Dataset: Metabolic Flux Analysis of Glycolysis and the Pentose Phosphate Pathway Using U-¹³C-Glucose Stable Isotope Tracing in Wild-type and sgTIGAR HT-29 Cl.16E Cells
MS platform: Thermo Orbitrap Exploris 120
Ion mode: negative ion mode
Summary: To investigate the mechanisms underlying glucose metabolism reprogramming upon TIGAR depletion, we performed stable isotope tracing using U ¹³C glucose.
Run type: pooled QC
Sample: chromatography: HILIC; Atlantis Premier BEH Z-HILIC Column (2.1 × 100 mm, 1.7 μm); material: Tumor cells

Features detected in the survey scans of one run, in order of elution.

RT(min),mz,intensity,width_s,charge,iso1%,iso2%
4.68,319.091,1.0e6,2,1,10,-
4.68,480.123,9.4e5,3,1,18,-
4.68,135.030,8.7e5,4,-,-,-
4.68,737.226,8.3e5,2,1,35,-
4.68,295.102,7.1e5,3,1,15,-
4.68,259.091,5.6e5,2,-,-,-
4.68,819.229,4.1e5,2,1,27,-
4.68,375.154,3.4e5,2,-,-,-
4.68,912.325,3.1e5,2,1,36,-
4.68,281.108,3.0e5,3,1,21,-
4.68,411.165,2.7e5,2,-,-,-
4.68,738.111,2.4e5,2,1,25,-
4.68,595.201,2.2e5,2,-,-,-
4.68,155.046,2.0e5,4,-,-,-
4.68,574.105,2.0e5,3,-,-,-
4.68,156.991,1.9e5,8,-,-,-
4.68,759.207,1.9e5,2,-,-,-
4.68,113.036,1.2e6,2,1,6,-
4.68,152.996,9.1e5,3,-,-,-
4.68,72.009,5.9e5,2,-,-,-
4.68,78.959,5.9e5,4,-,-,-
4.68,168.043,4.9e5,3,-,-,-
4.68,253.009,4.1e5,3,-,-,-
4.68,656.108,3.1e5,2,-,-,-
4.68,243.077,3.1e5,3,-,-,-
4.68,164.039,2.9e5,3,-,-,-
4.68,201.071,2.8e5,5,-,-,-
4.68,155.059,2.7e5,4,-,-,-
4.68,388.149,2.7e5,2,-,-,-
4.68,129.019,2.6e5,4,-,-,-
4.68,108.057,2.0e5,3,-,-,-
4.69,573.220,1.4e6,2,1,18,5
4.69,655.223,8.6e5,2,1,28,-
4.69,114.020,6.3e5,2,-,-,-
4.69,216.024,5.7e5,3,-,-,-
4.69,299.102,4.2e5,3,-,-,-
4.69,784.150,3.6e5,4,1,41,-
4.69,830.322,3.1e5,2,1,33,-
4.69,292.072,2.3e5,3,-,-,-
4.69,428.109,2.1e5,3,-,-,-
4.69,994.328,2.0e5,2,1,32,-
4.69,553.131,1.9e5,2,2,43,-
4.69,95.025,1.9e5,3,-,-,-
4.69,272.086,7.4e5,2,1,11,-
4.69,186.038,5.6e5,1,-,-,-
4.69,228.064,5.6e5,2,1,9,-
4.69,257.043,3.3e5,3,-,-,-
4.69,209.155,3.2e5,6,1,18,-
4.69,324.083,2.3e5,3,-,-,-
4.70,202.079,1.2e6,5,1,14,-
4.70,184.059,4.0e5,3,-,-,-
4.70,251.097,2.7e5,4,-,-,-
4.70,850.165,1.8e5,5,-,-,-
4.70,203.087,6.4e5,4,-,-,-
4.70,112.052,6.2e5,8,-,-,-
4.70,322.076,2.4e5,3,-,-,-
4.70,84.045,2.1e5,3,-,-,-
4.70,130.087,4.9e5,13,-,-,-
4.70,435.570,2.8e5,4,-,-,-
4.70,782.247,1.8e5,2,-,-,-
4.71,72.009,1.4e6,2,1,4,-
4.71,607.148,2.3e5,2,1,32,-
4.71,526.030,2.1e5,2,-,-,-
4.71,608.033,2.1e5,2,-,-,-
4.71,525.144,1.9e5,2,-,-,-
4.71,114.056,5.0e5,19,-,-,-
4.71,144.028,4.5e5,4,-,-,-
4.71,134.047,3.3e5,16,-,-,-
4.71,85.004,3.0e5,38,-,-,-
4.71,122.072,2.6e5,5,-,-,-
4.71,232.057,2.4e5,2,-,-,-
4.71,487.178,2.1e5,3,-,-,-
4.71,96.970,1.9e5,4,-,-,-
4.72,341.109,3.1e5,4,-,-,-
4.72,268.042,3.1e5,4,-,-,-
4.72,377.086,4.0e5,3,-,-,-
4.72,496.178,2.2e5,2,-,-,-
4.72,395.066,2.1e5,3,-,-,-
4.73,201.025,1.0e6,6,-,-,-
4.73,477.069,3.0e5,3,-,-,-
4.73,559.072,2.6e5,3,1,24,-
4.73,404.105,8.8e5,6,-,-,-
4.73,520.188,7.8e5,3,1,25,-
4.73,350.045,4.6e5,4,-,-,-
4.74,161.994,2.6e5,4,-,-,-
4.74,432.048,4.3e5,5,1,13,-
4.74,514.051,4.0e5,4,1,12,-
4.74,596.054,2.2e5,5,1,22,-
4.75,146.966,1.8e6,4,-,-,-
4.75,87.009,5.0e5,4,-,-,-
4.75,194.906,3.0e5,2,-,-,-
4.75,702.018,1.9e5,5,1,22,-
4.75,415.146,9.4e5,3,1,17,-
4.75,475.167,2.8e5,3,1,23,-
4.75,451.122,2.5e5,3,1,21,40
4.76,168.989,6.6e5,1,-,-,-
4.77,478.141,1.1e6,3,1,18,-
4.77,393.076,2.2e5,3,-,-,-
4.77,170.046,3.1e5,2,-,-,-
4.78,117.019,5.4e5,1,-,-,-
